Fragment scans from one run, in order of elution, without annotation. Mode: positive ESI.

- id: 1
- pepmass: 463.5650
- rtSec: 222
      Mass  Rel. Int.
   107.055         95
   110.935         95
   131.044         61
   133.065         82
   137.062         91
   161.069         71
   161.134         75
   198.061         66
   199.112         80
   207.111         73
   217.083         73
   231.125         79
   239.102         95
   245.117         79
   267.145         80
   276.140         71
   281.147         82
   283.156         55
   301.178         57
   305.791         57
   308.165         68
   327.209         96
   329.141        100
   339.120         77
   349.177         64
   357.152         70
   387.047         89
   389.105         63
   406.115         79
   410.267         59
   425.198         57
   445.219         93
   445.921         88
   447.262         63
   458.933         64
   461.220         91
END

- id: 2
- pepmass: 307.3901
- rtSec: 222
      Mass  Rel. Int.
   167.981         31
   194.957         47
   195.088          7
   207.019         33
   219.025         41
   219.090         50
   223.119         25
   227.038         36
   237.842         12
   241.776         21
   243.046         21
   251.064         45
   251.165         43
   255.055         38
   265.046         34
   268.132         37
   273.146         42
   291.078         32
   291.123         32
   291.194        100
   305.161         30
   305.214         23
END

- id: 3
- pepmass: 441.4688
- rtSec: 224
      Mass  Rel. Int.
   102.067         38
   111.042         28
   123.046         31
   124.080         62
   129.129         29
   131.053         31
   133.087         75
   144.076         42
   153.053         29
   155.094         32
   166.087         37
   167.088         36
   177.116         53
   188.101         32
   209.111         28
   210.108         33
   248.000         40
   276.150         28
   290.332         37
   301.151         37
   305.082         30
   352.210         28
   353.141         27
   365.936         31
   379.995         28
   381.299         27
   383.189         25
   397.178         35
   409.188         39
   439.174         29
   439.180         26
   439.228         57
   439.896        100
END

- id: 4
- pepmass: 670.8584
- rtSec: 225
      Mass  Rel. Int.
   131.073         15
   132.107         24
   144.077         21
   158.053         18
   174.072         15
   193.996         17
   195.077         16
   238.161         16
   241.087         19
   249.113         18
   250.106         21
   254.173         35
   254.198         22
   271.091         17
   304.172         16
   315.130         16
   319.173         20
   327.274         16
   335.153         22
   354.173         15
   357.134         20
   395.168         28
   425.264         19
   459.279         19
   489.174         21
   595.341         17
   621.353         18
   638.384         16
   659.381         18
   665.674         17
   666.778         16
   667.898         87
   668.325         21
   668.392        100
   668.840         15
   668.904         36
END

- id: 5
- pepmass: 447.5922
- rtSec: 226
      Mass  Rel. Int.
   102.067         33
   124.085         38
   133.081         65
   146.092         31
   155.097         40
   166.086         35
   167.101         29
   177.109        100
   195.093         25
   199.129         37
   208.129         30
   221.135         65
   239.037         29
   243.154         61
   255.895         28
   265.068         27
   266.963         37
   309.191         28
   323.839         36
   335.178         28
   372.166         26
   386.108         27
   398.688         29
   403.093         25
   409.122         60
   419.124         29
   419.185         35
   425.129         32
   432.032         30
   433.243         30
   437.227         27
   439.145         32
   439.929         34
   440.263         25
   445.235         28
   445.937         36
END

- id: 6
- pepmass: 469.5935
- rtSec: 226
      Mass  Rel. Int.
   133.060         28
   147.044         22
   166.086         35
   166.133         23
   168.116         26
   199.121         31
   210.114         26
   221.133         32
   232.129         43
   233.067         26
   254.144         22
   262.122         26
   277.093         23
   280.148         28
   286.113         25
   298.178         28
   304.089         27
   324.186         27
   334.112         24
   370.142         25
   384.117         23
   425.096         24
   450.284         26
   460.456         32
   461.925         86
   462.268         23
   462.923         23
   463.261         24
   466.255         27
   466.762         28
   467.183         22
   467.255        100
   467.316         27
   467.932         33
   467.988         25
END

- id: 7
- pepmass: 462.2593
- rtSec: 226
      Mass  Rel. Int.
   133.086         48
   166.090         50
   187.115         52
   188.107         46
   210.114         63
   211.003         57
   233.274         40
   233.791         53
   238.097         41
   251.137         49
   254.138         74
   276.158         55
   278.077         49
   286.966         43
   292.118         44
   292.853         54
   308.174         98
   315.087         41
   329.166         48
   349.179         61
   368.212         54
   373.178         66
   385.123         45
   408.239         41
   409.196         69
   415.125         48
   422.004         43
   447.215         41
   453.773         50
   454.936         54
   455.271         40
   459.766         45
   459.927         43
   460.273        100
   462.260         41
END

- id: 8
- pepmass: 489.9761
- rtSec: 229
      Mass  Rel. Int.
   102.065         39
   107.944         42
   177.113         50
   188.102        100
   210.116         46
   215.065         41
   215.100         38
   221.067         44
   221.133         39
   235.791         45
   250.894         43
   265.150         57
   276.153         39
   277.815         39
   298.175         46
   298.835         46
   301.834         49
   308.168         46
   317.710         38
   323.842         45
   324.172         47
   327.267         39
   331.176         37
   387.106         40
   393.224         47
   398.163         39
   405.205         43
   426.261         38
   477.148         55
   484.289         37
   488.306         57
END

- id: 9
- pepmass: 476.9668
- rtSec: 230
      Mass  Rel. Int.
   110.991         38
   131.066         29
   133.084         33
   135.000         30
   167.080         27
   177.112        100
   189.052         26
   193.081         29
   199.129         27
   221.137         29
   241.140         24
   243.149         33
   246.974         24
   256.972         31
   265.166         52
   276.153         26
   280.065         28
   309.196         36
   331.202         26
   360.122         27
   384.101         24
   385.007         32
   391.132         26
   393.165         24
   396.134         25
   404.157         25
   414.012         26
   415.138         28
   435.658         27
   461.259         32
   467.076         22
   474.206         25
   474.978         32
END

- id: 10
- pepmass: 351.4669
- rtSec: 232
      Mass  Rel. Int.
    98.975         45
   107.088         57
   121.098         52
   142.050         67
   149.012         55
   165.907         85
   192.151         60
   193.087         53
   211.130         48
   211.161         57
   218.155         20
   244.016         59
   246.059         53
   251.847         60
   283.787         40
   292.044         45
   301.110         56
   309.144         56
   313.180         75
   317.172         35
   317.203         43
   319.660         23
   330.207         15
   335.239         59
   349.160         60
   349.191        100
END

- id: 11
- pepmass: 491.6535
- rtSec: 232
      Mass  Rel. Int.
   133.087         49
   168.113         45
   177.114         44
   188.104         38
   199.130         49
   199.152         44
   219.135         36
   221.138        100
   233.129         45
   237.079         38
   243.145         75
   246.277         31
   265.167         44
   267.113         33
   297.067         35
   310.188         33
   314.181         46
   325.101         31
   329.134         41
   342.397         37
   345.150         34
   355.036         31
   359.167         32
   369.137         33
   393.221         31
   397.236         35
   399.014         31
   400.271         40
   403.238         37
   434.119         33
   438.120         51
   441.279         36
   472.143         34
   489.206         32
   489.285         48
   489.976         43
END

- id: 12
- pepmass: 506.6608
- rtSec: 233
      Mass  Rel. Int.
   133.085         51
   146.095         36
   154.977         32
   155.098         29
   177.108         67
   209.086         28
   221.135        100
   222.137         31
   232.130         28
   243.154         94
   253.143         28
   255.100         36
   265.165         78
   267.078         36
   267.149         30
   287.182         31
   289.188         31
   306.046         30
   309.186         31
   372.282         28
   397.279         41
   406.068         28
   421.221         33
   426.464         29
   429.064         34
   430.025         28
   431.231         31
   431.718         30
   439.037         34
   462.654         33
   463.258         31
   475.174         28
   484.478         34
   487.236         30
   504.961         32
END

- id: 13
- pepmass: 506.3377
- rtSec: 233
      Mass  Rel. Int.
   133.084         18
   146.093         19
   155.098         31
   156.101         21
   168.103         20
   175.090         19
   177.112         61
   189.091         18
   199.124         94
   205.066         17
   221.137         78
   222.144         20
   231.059         18
   243.147        100
   265.166         49
   265.834         25
   279.836         24
   288.171         19
   294.856         20
   309.189         20
   315.198         20
   320.183         20
   324.180         23
   335.088         20
   353.186         20
   354.080         18
   443.999         18
   450.276         20
   482.313         17
   487.240         18
   488.313         20
   493.144         26
   496.179         21
   499.233         20
   500.323         22
   504.303         34
END

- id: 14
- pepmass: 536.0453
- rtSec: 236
      Mass  Rel. Int.
   124.087         69
   169.092         82
   173.003         59
   177.110        100
   199.124         70
   200.136         53
   214.112         67
   243.151         56
   257.964         50
   261.154         53
   265.161         64
   287.691         67
   309.697         52
   318.189         49
   345.096         48
   362.012         66
   384.238         50
   441.035         56
   443.177         53
   447.224         53
   447.274         52
   477.104         45
   481.246         57
   501.118         57
   503.254         51
   513.283         50
   520.280         48
   520.316         47
   534.282         56
END

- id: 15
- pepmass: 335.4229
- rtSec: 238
      Mass  Rel. Int.
    83.109         84
   116.025         86
   135.043         71
   137.060         86
   137.076         29
   176.078        100
   241.801         12
   244.986         73
   256.143         82
   256.309         47
   270.008         76
   314.678         51
   319.059         78
   319.798         37
   319.976         47
   333.167         47
   333.196         71
END

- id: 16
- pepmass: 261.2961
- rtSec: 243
      Mass  Rel. Int.
   109.996         60
   150.060         44
   162.986         82
   181.977         65
   183.084         70
   186.992         49
   219.930        100
   221.023         77
   221.112         84
   243.078         58
   245.142         46
   255.087         49
   259.081         93
END

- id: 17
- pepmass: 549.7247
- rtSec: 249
      Mass  Rel. Int.
   102.067         66
   103.070         36
   123.884         42
   124.079         57
   133.085         43
   144.075         36
   168.113         38
   177.110         48
   199.125         52
   221.137         68
   235.128         38
   243.151         67
   254.141         56
   265.163        100
   270.842         45
   285.845         33
   314.868         35
   339.204         34
   346.195         33
   347.955         42
   352.703         36
   370.456         37
   387.145         45
   393.209         48
   463.137         35
   534.351         35
   535.304         46
   543.577         40
   544.813         33
   544.847         35
   545.098         44
   547.437         36
END

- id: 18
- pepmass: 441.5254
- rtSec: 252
      Mass  Rel. Int.
   103.068         84
   115.050         55
   119.001         84
   131.927         67
   146.092         72
   156.969         72
   163.075         72
   186.025         60
   209.978         71
   227.056         52
   227.137         76
   263.077         62
   272.006         76
   276.080         59
   280.085         66
   308.979         64
   348.917         53
   351.050         64
   352.132         66
   355.192         84
   365.183         55
   371.234         67
   381.276         84
   385.151         57
   385.264         59
   399.228         57
   404.281         57
   405.093         84
   423.829         93
   425.330        100
   426.249         64
   426.278         60
   436.372         76
   436.821         55
   439.203         50
   439.232         74
END

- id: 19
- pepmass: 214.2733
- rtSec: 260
      Mass  Rel. Int.
    90.903        100
   195.121         86
   210.778         71
END

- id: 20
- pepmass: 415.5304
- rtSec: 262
      Mass  Rel. Int.
    97.098         67
   103.056         79
   106.041         79
   115.035         86
   130.046         61
   136.005         68
   136.079         40
   171.090         98
   176.044         68
   178.939        100
   185.123         67
   186.061         68
   205.086         61
   227.123         49
   263.129         75
   267.888         60
   281.209         61
   323.088         79
   323.993         56
   328.781         79
   329.102         70
   336.149         58
   345.219         42
   353.680         91
   371.147         51
   380.232         44
   397.252         86
END

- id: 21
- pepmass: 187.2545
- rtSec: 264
      Mass  Rel. Int.
   102.057         86
   107.082         30
   128.984         41
   137.963         62
   141.952         51
   145.943         56
   148.042         46
   162.007         67
   173.894        100
   185.112         67
END

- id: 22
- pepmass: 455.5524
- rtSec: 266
      Mass  Rel. Int.
   137.065         69
   144.072         61
   190.118         73
   206.779         76
   209.083         65
   210.264         71
   213.072         73
   224.092        100
   228.131         74
   230.137         60
   267.120         56
   277.822         61
   286.141         82
   287.209         52
   321.117         56
   337.050         73
   340.114         85
   347.960         76
   351.804         55
   361.199         52
   363.077         52
   366.222         79
   382.186         50
   397.244         79
   399.181         56
   408.690         66
   413.284         58
   426.912         82
   429.208         52
   430.021         55
   437.259         63
   440.155         95
   453.243         66
   453.334         82
END

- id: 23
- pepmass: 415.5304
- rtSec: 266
      Mass  Rel. Int.
   107.086         91
   118.072         66
   133.083         70
   169.079         59
   182.053         64
   200.128         42
   227.120         53
   228.137         83
   230.119         53
   241.097        100
   244.737         61
   245.139         48
   276.097         25
   278.954         58
   281.168         75
   311.075         14
   325.972         69
   330.074         50
   349.929         56
   353.025         50
   365.226         72
   371.231         30
   375.147         23
   379.247         77
   397.216         61
   397.275         95
   413.280         50
   413.316         64
END

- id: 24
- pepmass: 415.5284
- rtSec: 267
      Mass  Rel. Int.
    91.051         63
   111.077         63
   123.114         68
   125.091         58
   133.932         56
   135.000         66
   146.095         92
   151.118         76
   155.101        100
   171.101         66
   190.124         65
   196.873         77
   208.152         52
   227.128         66
   236.048         58
   241.146         52
   280.165         52
   305.135         61
   313.205         65
   325.015         48
   325.969         61
   338.202         60
   351.938         48
   357.131         61
   361.233         71
   371.921         74
   379.240         53
   383.116         52
   385.745         84
   395.228         82
   397.228         55
   397.256         53
   399.233         53
   412.690         66
   413.159         63
   413.288         52
END

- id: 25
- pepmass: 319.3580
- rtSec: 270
      Mass  Rel. Int.
   118.007         61
   137.128         70
   139.007         51
   139.080         88
   147.014          9
   150.014         81
   162.017         58
   235.028         63
   268.038        100
   301.224         58
   303.212         14
   317.133         53
   317.211         77
END

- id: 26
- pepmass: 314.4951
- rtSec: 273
      Mass  Rel. Int.
   109.096         45
   135.007         48
   141.086         73
   143.069         62
   144.816         32
   151.069         47
   155.103         62
   175.122         39
   188.121         21
   197.063         62
   212.173         58
   247.015         83
   257.145         76
   259.162         23
   269.192         65
   270.991         73
   275.014         26
   278.211         65
   278.244         55
   280.249         53
   281.205         67
   292.129        100
   295.192         59
   296.251         59
   312.192         64
END

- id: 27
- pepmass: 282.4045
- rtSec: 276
      Mass  Rel. Int.
    89.973         89
   113.950         62
   138.099         60
   150.161         87
   172.094         47
   180.000         44
   211.067        100
   213.087         67
   225.086         58
   245.127         71
   267.192         80
   270.189          9
   280.082         73
END

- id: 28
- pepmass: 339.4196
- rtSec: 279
      Mass  Rel. Int.
   100.997         75
   115.037         93
   121.096         78
   156.937         22
   163.057         68
   167.022         25
   172.052         80
   185.134         58
   187.072         80
   205.044         78
   212.011         56
   217.017         53
   222.146         80
   225.065         73
   227.099         88
   247.970         71
   254.151         66
   261.216         76
   261.328         88
   274.012         25
   277.143         85
   278.991         44
   291.093         53
   293.788         59
   293.985         73
   297.067         73
   297.825         46
   323.253         73
   330.287         64
   337.106         70
   337.195        100
   337.235         95
END

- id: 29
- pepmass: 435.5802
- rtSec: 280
      Mass  Rel. Int.
   148.811         54
   171.893         87
   179.011         54
   180.069         51
   188.028         51
   189.088         56
   191.008         47
   199.077         56
   203.948         79
   204.133         49
   209.075         79
   217.037         59
   261.016         60
   264.273         26
   277.163         57
   301.162         53
   318.147         39
   334.903         57
   336.952         66
   351.305         27
   357.203         54
   357.744         56
   365.241         43
   369.830         74
   373.078         27
   376.170         54
   378.141         49
   381.316         44
   391.141         49
   399.257         33
   400.192         53
   416.307         36
   418.262         74
   421.217         41
   433.217         76
   433.253        100
END

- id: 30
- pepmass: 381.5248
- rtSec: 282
      Mass  Rel. Int.
   140.138         72
   143.927         78
   151.040         43
   173.984         59
   177.078         83
   197.130         78
   199.821         74
   201.159         94
   218.032         69
   243.187         57
   255.317         56
   258.291         50
   276.693        100
   279.227         41
   304.194         74
   319.138         65
   321.174         61
   322.234         59
   324.251         57
   336.215         57
   340.111         52
   340.247         87
   341.025         63
   341.224         80
   359.243         80
   360.255         48
   379.147         54
   379.172         54
   379.213         43
   379.263         63
END

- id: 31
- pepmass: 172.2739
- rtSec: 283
      Mass  Rel. Int.
   127.037         88
   127.102         11
   128.102        100
   133.063         70
   142.122         60
   146.038         51
   155.838         61
   156.960         67
   170.155         67
END

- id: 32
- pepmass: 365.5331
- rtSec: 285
      Mass  Rel. Int.
   130.999         27
   131.966         24
   161.795         19
   166.095         26
   167.099         18
   195.108         26
   196.160         20
   226.102         20
   226.947         28
   242.973         28
   262.214        100
   262.234         24
   281.133         29
   291.195         19
   304.146         28
   305.219         20
   305.243         21
   307.148         19
   307.280         42
   308.280         49
   317.190         25
   322.292         19
   323.117         28
   324.119         14
   328.111         11
   337.336         33
   345.205         16
   350.254         21
   356.177         36
   362.309         11
   363.176         11
END

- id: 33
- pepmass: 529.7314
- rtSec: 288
      Mass  Rel. Int.
   146.088         98
   161.082         91
   163.032         69
   166.087         91
   177.052         85
   187.110         65
   187.148         74
   191.113         62
   216.013         95
   221.128        100
   223.135         67
   244.166         74
   244.940         67
   253.100         78
   268.064         56
   273.124         58
   292.933         93
   340.152         65
   361.204         87
   376.977         87
   390.186         76
   406.859         71
   427.299         69
   435.867         55
   438.951         62
   440.181         78
   456.237         85
   466.223         60
   468.222         67
   477.320         73
   493.220         60
   496.282         73
   511.322         65
   519.239         95
   527.320         62
   528.149         62
END

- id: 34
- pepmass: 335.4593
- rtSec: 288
      Mass  Rel. Int.
   123.049        100
   183.034        100
   211.108         76
   244.990         69
   246.069         76
   251.236         67
   291.830         39
   297.277         47
   307.929         92
   317.216        100
   333.042         78
   333.165         57
END

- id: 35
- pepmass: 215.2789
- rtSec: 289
      Mass  Rel. Int.
    86.031         35
   101.995         35
   105.001         27
   105.054        100
   116.105         33
   125.092         28
   148.009         35
   151.116         28
   171.089         18
   174.988         29
   190.822         36
   192.999         41
   193.115         32
   198.076         37
   209.164         48
   213.136         58
END

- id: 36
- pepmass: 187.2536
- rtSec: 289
      Mass  Rel. Int.
   119.972        100
   125.096         81
   128.962         79
   147.927         70
   156.064         77
   163.946         89
   164.134         85
   170.083         75
   171.099         58
   172.207         70
END

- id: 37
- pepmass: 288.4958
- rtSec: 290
      Mass  Rel. Int.
    84.065         79
   140.110         54
   189.171         70
   216.944         63
   226.108         57
   236.976         21
   240.227        100
   244.990         75
   269.141         80
   270.883         80
   272.845         75
   273.187         68
   273.217         39
   286.289         63
END

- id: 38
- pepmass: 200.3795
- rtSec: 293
      Mass  Rel. Int.
    76.032        100
    97.994         78
    99.027         57
   110.101         53
   111.988         75
   119.087         82
   140.068         83
   144.114         72
   146.977         20
   155.116         43
   155.990         23
   156.186         63
   158.196         58
   158.962         92
   169.075         70
END

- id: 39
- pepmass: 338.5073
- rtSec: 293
      Mass  Rel. Int.
   116.051         78
   121.035         70
   190.896         20
   209.043         86
   227.028         94
   231.849         36
   248.102        100
   291.165         72
   295.130         66
   301.923         98
   309.205         84
   333.674         42
   336.219         36
END

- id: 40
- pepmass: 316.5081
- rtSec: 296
      Mass  Rel. Int.
    89.002         12
   123.069         18
   123.119         19
   142.076         26
   149.054         17
   195.078         13
   248.230         24
   249.241          5
   250.251         29
   268.270         11
   273.789          7
   277.883         19
   278.248         14
   280.263        100
   280.320         21
   280.743          8
   281.190          5
   281.264         36
   296.321         16
   298.271         32
   301.204         16
END

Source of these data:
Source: Homo sapiens
Acquired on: maXis
Preparation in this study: Moist swabs (50% ethanol), extracted in ethanol-water (1:1); reverse-phase C18 LC, ESI positive, Bruker maXis Impact MS/MS.
Clinical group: healthy
Method: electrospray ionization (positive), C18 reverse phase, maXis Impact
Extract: ethanol-water (1:1)
Material: skin swab
Title: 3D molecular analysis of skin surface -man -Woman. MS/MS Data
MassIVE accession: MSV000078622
